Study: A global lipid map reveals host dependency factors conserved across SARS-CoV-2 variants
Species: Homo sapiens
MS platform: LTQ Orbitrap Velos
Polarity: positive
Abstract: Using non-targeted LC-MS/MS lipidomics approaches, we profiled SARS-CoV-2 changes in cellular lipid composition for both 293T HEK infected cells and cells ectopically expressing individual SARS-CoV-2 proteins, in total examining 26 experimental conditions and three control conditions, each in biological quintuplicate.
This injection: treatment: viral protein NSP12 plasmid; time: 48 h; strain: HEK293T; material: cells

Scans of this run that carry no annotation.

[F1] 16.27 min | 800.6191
459.286; 5 | 460.232; 9 | 461.318; 10 | 617.539; 12 | 712.569; 18 | 713.488; 17 | 740.839; 21 | 741.460; 100 | 781.589; 4

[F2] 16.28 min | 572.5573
121.082; 9 | 122.151; 4 | 123.061; 5 | 135.082; 13 | 136.061; 7 | 137.113; 6 | 138.050; 4 | 149.153; 9 | 151.186; 5 | 153.188; 4 | 225.221; 45 | 226.202; 40 | 254.162; 19 | 255.282; 22 | 272.287; 84 | 273.302; 100 | 274.312; 32 | 328.338; 9 | 329.358; 14 | 330.356; 6 | 497.667; 13 | 498.582; 10

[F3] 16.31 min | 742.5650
184.077; 100 | 195.217; 4 | 432.119; 6 | 453.264; 6 | 498.385; 5 | 535.626; 14 | 570.619; 13 | 580.343; 5 | 604.599; 5 | 606.537; 7 | 618.519; 32 | 645.516; 4 | 660.468; 4 | 666.453; 6 | 683.492; 90 | 684.486; 16 | 698.473; 6 | 724.606; 12 | 725.671; 8

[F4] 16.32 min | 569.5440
121.084; 6 | 135.091; 11 | 137.024; 6 | 149.090; 9 | 151.158; 4 | 153.035; 4 | 207.156; 5 | 225.143; 57 | 253.254; 22 | 271.205; 100 | 327.284; 13 | 495.561; 11

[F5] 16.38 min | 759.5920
164.027; 11 | 184.211; 25 | 195.050; 13 | 281.202; 20 | 313.254; 19 | 340.193; 15 | 356.053; 13 | 430.015; 21 | 447.325; 70 | 502.979; 34 | 503.992; 35 | 565.435; 23 | 571.627; 18 | 572.637; 24 | 613.602; 11 | 618.582; 41 | 646.599; 19 | 666.824; 17 | 677.653; 10 | 699.510; 60 | 700.349; 100 | 701.405; 90 | 709.422; 16 | 715.483; 44 | 716.620; 24 | 723.085; 12 | 741.523; 73 | 742.691; 17

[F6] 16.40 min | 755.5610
184.075; 100 | 185.078; 15 | 225.224; 5 | 570.551; 41

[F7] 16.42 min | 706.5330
184.074; 100 | 185.078; 27 | 186.079; 12

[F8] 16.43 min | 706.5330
184.037; 100 | 185.058; 30 | 186.065; 13

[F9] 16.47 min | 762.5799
97.027; 5 | 116.847; 6 | 165.179; 6 | 184.074; 100 | 185.080; 6 | 188.159; 5 | 189.219; 5 | 215.066; 5 | 431.856; 5 | 436.966; 10 | 464.883; 6 | 530.303; 7 | 644.830; 5 | 655.770; 8 | 667.415; 6 | 698.500; 6 | 714.987; 6

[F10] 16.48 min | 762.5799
184.027; 32 | 450.322; 4 | 451.350; 6 | 452.382; 4 | 550.331; 14 | 563.316; 8 | 577.503; 34 | 583.857; 9 | 621.474; 100 | 702.609; 5 | 703.627; 7 | 704.514; 57 | 718.927; 5 | 725.669; 5 | 726.494; 5 | 744.456; 9 | 745.608; 6

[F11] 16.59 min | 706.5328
184.029; 100 | 185.043; 29 | 186.066; 15

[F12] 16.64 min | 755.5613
184.074; 100 | 185.078; 15 | 222.015; 10 | 570.550; 20

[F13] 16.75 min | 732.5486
183.987; 100 | 185.010; 27 | 185.997; 11

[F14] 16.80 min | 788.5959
184.060; 26 | 452.554; 5 | 463.112; 7 | 476.356; 8 | 499.358; 6 | 575.521; 4 | 577.553; 23 | 589.579; 10 | 602.419; 7 | 603.602; 47 | 610.476; 16 | 647.545; 32 | 728.724; 18 | 729.612; 23 | 730.609; 100 | 732.676; 5 | 770.676; 22 | 771.593; 8

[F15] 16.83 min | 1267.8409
749.324; 40 | 875.606; 10 | 899.364; 10 | 931.506; 12 | 984.963; 13 | 1041.316; 100 | 1079.862; 22 | 1093.812; 17 | 1097.797; 91 | 1153.662; 18 | 1166.974; 11 | 1185.652; 14 | 1249.227; 26 | 1251.922; 13

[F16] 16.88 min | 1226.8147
931.672; 7 | 984.982; 4 | 985.631; 6 | 1040.961; 16 | 1041.683; 37 | 1096.231; 8 | 1097.093; 26 | 1097.711; 74 | 1152.121; 7 | 1153.174; 58 | 1153.823; 100

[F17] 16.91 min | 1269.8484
715.425; 26 | 722.704; 17 | 731.159; 48 | 753.478; 28 | 822.138; 12 | 876.628; 28 | 881.812; 11 | 885.487; 26 | 904.915; 40 | 907.621; 35 | 929.106; 21 | 931.765; 27 | 932.726; 16 | 971.785; 22 | 986.645; 43 | 987.425; 11 | 1005.426; 15 | 1042.587; 84 | 1096.313; 46 | 1097.564; 35 | 1098.601; 100 | 1099.247; 46 | 1154.652; 63 | 1155.727; 15 | 1209.126; 13 | 1211.012; 27 | 1212.979; 15 | 1252.644; 24

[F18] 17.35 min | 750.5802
184.174; 21 | 185.168; 7 | 360.296; 9 | 388.926; 5 | 392.460; 30 | 429.153; 17 | 429.825; 8 | 437.341; 26 | 467.344; 7 | 473.166; 6 | 495.500; 12 | 496.655; 16 | 545.585; 6 | 565.664; 37 | 567.513; 12 | 568.807; 5 | 573.588; 6 | 577.662; 23 | 581.469; 9 | 609.590; 63 | 637.730; 8 | 675.589; 7 | 691.588; 49 | 692.645; 100 | 707.623; 24 | 721.130; 11 | 732.639; 30 | 733.499; 12

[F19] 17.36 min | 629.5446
269.250; 5 | 270.238; 7 | 341.305; 70 | 342.294; 100 | 343.299; 41

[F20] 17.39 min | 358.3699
106.075; 6 | 122.080; 4 | 145.184; 16 | 229.263; 5 | 265.323; 6 | 266.330; 12 | 268.327; 16 | 284.270; 21 | 300.320; 10 | 323.237; 12 | 340.352; 100 | 341.312; 9 | 358.374; 63

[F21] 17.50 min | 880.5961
113.063; 6 | 115.096; 6 | 134.948; 6 | 143.872; 6 | 160.892; 7 | 171.220; 8 | 184.074; 11 | 300.708; 6 | 320.133; 6 | 322.316; 7 | 336.404; 7 | 380.725; 6 | 390.692; 7 | 471.281; 7 | 509.205; 18 | 513.173; 7 | 651.078; 7 | 714.919; 7 | 793.483; 100

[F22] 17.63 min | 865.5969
578.594; 5 | 579.623; 7 | 582.033; 5 | 679.696; 14 | 680.574; 100 | 706.289; 5 | 715.621; 5 | 779.632; 7 | 780.719; 31 | 783.544; 9 | 788.640; 10 | 806.814; 5 | 819.782; 5 | 847.019; 5 | 847.717; 20 | 848.574; 6

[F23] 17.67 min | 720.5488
184.034; 100 | 185.030; 26 | 186.026; 9 | 596.504; 4 | 702.565; 5

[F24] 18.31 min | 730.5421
184.014; 100 | 547.548; 8 | 670.635; 13 | 671.533; 63 | 730.551; 7

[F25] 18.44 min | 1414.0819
706.537; 63 | 707.551; 100 | 708.551; 53 | 720.559; 8 | 721.558; 13 | 722.564; 7 | 890.566; 6 | 1354.867; 6

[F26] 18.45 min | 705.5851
184.075; 100 | 185.078; 31 | 186.079; 14

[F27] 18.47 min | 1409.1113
703.588; 54 | 706.475; 76 | 720.558; 7 | 889.519; 100

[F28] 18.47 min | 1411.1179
702.739; 5 | 703.594; 26 | 704.591; 49 | 705.578; 29 | 706.550; 41 | 707.533; 60 | 708.553; 38 | 721.618; 6 | 722.612; 5 | 888.466; 7 | 889.604; 40 | 890.633; 100 | 891.633; 53

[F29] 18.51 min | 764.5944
184.031; 100 | 480.502; 5 | 524.355; 14 | 579.583; 4 | 623.497; 50 | 706.545; 22 | 734.131; 10 | 746.598; 5

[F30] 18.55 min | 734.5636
184.002; 100 | 185.016; 27 | 185.999; 10

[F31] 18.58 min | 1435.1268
703.549; 55 | 704.548; 49 | 732.500; 74 | 733.511; 75 | 746.574; 8 | 747.593; 8 | 915.529; 89 | 916.570; 100

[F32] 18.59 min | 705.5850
184.074; 100 | 185.078; 30 | 186.079; 13

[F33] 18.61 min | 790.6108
184.041; 49 | 524.388; 8 | 591.597; 9 | 604.736; 9 | 605.584; 30 | 610.774; 8 | 649.577; 65 | 731.636; 9 | 732.637; 100 | 747.560; 4

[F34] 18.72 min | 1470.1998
731.977; 7 | 732.612; 78 | 738.578; 67 | 746.608; 10 | 914.417; 8 | 915.622; 100

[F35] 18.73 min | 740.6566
184.039; 100 | 185.037; 30 | 186.021; 12 | 599.447; 6 | 722.671; 21

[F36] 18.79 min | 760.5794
146.983; 6 | 184.074; 100 | 185.078; 23 | 186.079; 9 | 577.566; 34 | 701.559; 12

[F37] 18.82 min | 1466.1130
732.585; 63 | 733.592; 100 | 734.570; 62 | 746.558; 9 | 747.591; 14 | 748.571; 8 | 916.599; 7 | 1407.206; 5

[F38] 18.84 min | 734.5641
184.079; 100 | 185.057; 28 | 186.055; 10 | 482.432; 5

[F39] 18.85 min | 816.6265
631.664; 12 | 757.962; 16 | 758.580; 100

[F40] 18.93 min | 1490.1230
732.505; 91 | 746.484; 12 | 758.512; 100 | 772.561; 14 | 915.695; 6 | 941.604; 6 | 1431.191; 4

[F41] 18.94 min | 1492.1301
732.563; 64 | 733.569; 94 | 734.555; 53 | 746.537; 8 | 747.565; 14 | 748.599; 8 | 758.567; 67 | 759.586; 100 | 760.579; 61 | 772.519; 10 | 773.586; 15 | 774.673; 9 | 915.589; 4 | 916.648; 6 | 917.602; 5 | 942.785; 6 | 943.631; 4 | 1433.208; 8

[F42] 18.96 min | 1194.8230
563.258; 26 | 619.294; 35 | 675.385; 55 | 727.943; 17 | 729.198; 84 | 731.429; 78 | 784.078; 31 | 785.206; 100 | 786.062; 9 | 787.458; 16 | 840.369; 71 | 841.379; 62 | 842.069; 5 | 843.429; 16 | 895.715; 10 | 897.110; 55 | 899.589; 16 | 953.380; 12

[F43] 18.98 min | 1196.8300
205.124; 8 | 219.176; 64 | 220.179; 26 | 415.179; 12 | 416.181; 13 | 472.243; 8 | 563.232; 70 | 564.235; 100 | 565.238; 43 | 619.295; 29 | 620.298; 62 | 621.301; 36 | 675.356; 29 | 676.360; 65 | 677.363; 44 | 712.288; 9 | 730.299; 15 | 731.304; 13 | 731.425; 28 | 732.424; 72 | 733.426; 57 | 787.480; 9 | 788.486; 29 | 789.490; 27 | 844.549; 24 | 845.551; 25 | 900.609; 20 | 901.616; 34

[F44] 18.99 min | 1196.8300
563.301; 11 | 564.278; 21 | 619.287; 18 | 620.328; 24 | 675.391; 25 | 676.398; 42 | 677.389; 17 | 728.188; 12 | 729.191; 43 | 730.248; 69 | 731.371; 62 | 732.447; 55 | 733.519; 35 | 784.276; 19 | 785.300; 55 | 786.240; 82 | 787.212; 50 | 788.428; 15 | 840.154; 11 | 841.237; 51 | 842.357; 100 | 843.378; 37 | 897.022; 35 | 898.210; 57 | 899.377; 23 | 900.568; 14 | 901.691; 10 | 954.764; 11

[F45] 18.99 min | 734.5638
184.028; 100 | 185.042; 30 | 186.054; 11 | 482.397; 4

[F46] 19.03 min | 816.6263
630.900; 5 | 631.593; 100 | 675.604; 12 | 756.586; 10 | 757.688; 28 | 758.647; 51 | 770.580; 12 | 798.694; 5

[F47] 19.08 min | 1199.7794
731.453; 6 | 732.456; 6 | 733.416; 6 | 734.491; 5 | 786.686; 4 | 787.397; 5 | 788.320; 8 | 789.306; 7 | 843.022; 7 | 844.357; 6 | 845.221; 7 | 899.129; 4 | 899.755; 13 | 900.705; 10 | 921.655; 100 | 922.627; 49

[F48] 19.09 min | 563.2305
148.996; 23 | 159.051; 25 | 161.019; 6 | 171.071; 14 | 185.065; 5 | 189.084; 10 | 201.073; 23 | 213.055; 15 | 219.091; 8 | 231.050; 34 | 249.121; 39 | 297.109; 6 | 307.108; 4 | 349.221; 7 | 367.110; 6 | 379.172; 19 | 397.154; 36 | 415.161; 15 | 457.175; 100

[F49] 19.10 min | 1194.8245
563.238; 28 | 619.233; 31 | 675.372; 58 | 727.064; 4 | 727.921; 11 | 729.183; 82 | 731.396; 78 | 784.436; 54 | 785.321; 71 | 786.235; 4 | 787.411; 17 | 838.811; 5 | 839.840; 23 | 841.118; 100 | 842.285; 5 | 843.539; 16 | 895.063; 4 | 896.931; 59 | 898.147; 5 | 899.568; 15 | 953.272; 11

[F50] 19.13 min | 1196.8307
219.176; 87 | 220.179; 32 | 221.864; 14 | 301.353; 15 | 415.181; 23 | 423.382; 15 | 471.239; 25 | 563.228; 81 | 564.235; 100 | 565.240; 49 | 619.295; 51 | 620.302; 88 | 621.305; 48 | 675.363; 39 | 676.361; 68 | 677.369; 65 | 731.425; 34 | 732.424; 77 | 733.438; 50 | 787.494; 21 | 788.488; 27 | 789.492; 30 | 826.665; 14 | 845.558; 38 | 900.627; 16 | 901.617; 30 | 928.465; 20 | 1067.634; 14

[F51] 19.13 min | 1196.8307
563.318; 12 | 564.344; 18 | 619.330; 15 | 620.338; 29 | 621.360; 12 | 675.405; 28 | 676.417; 48 | 677.411; 25 | 728.539; 18 | 729.374; 55 | 730.331; 64 | 731.361; 61 | 732.443; 62 | 733.448; 40 | 784.021; 12 | 785.264; 62 | 786.264; 100 | 787.240; 63 | 788.497; 14 | 789.486; 12 | 840.173; 19 | 841.445; 80 | 842.524; 88 | 843.416; 42 | 897.519; 28 | 898.436; 45 | 899.455; 26 | 901.703; 14
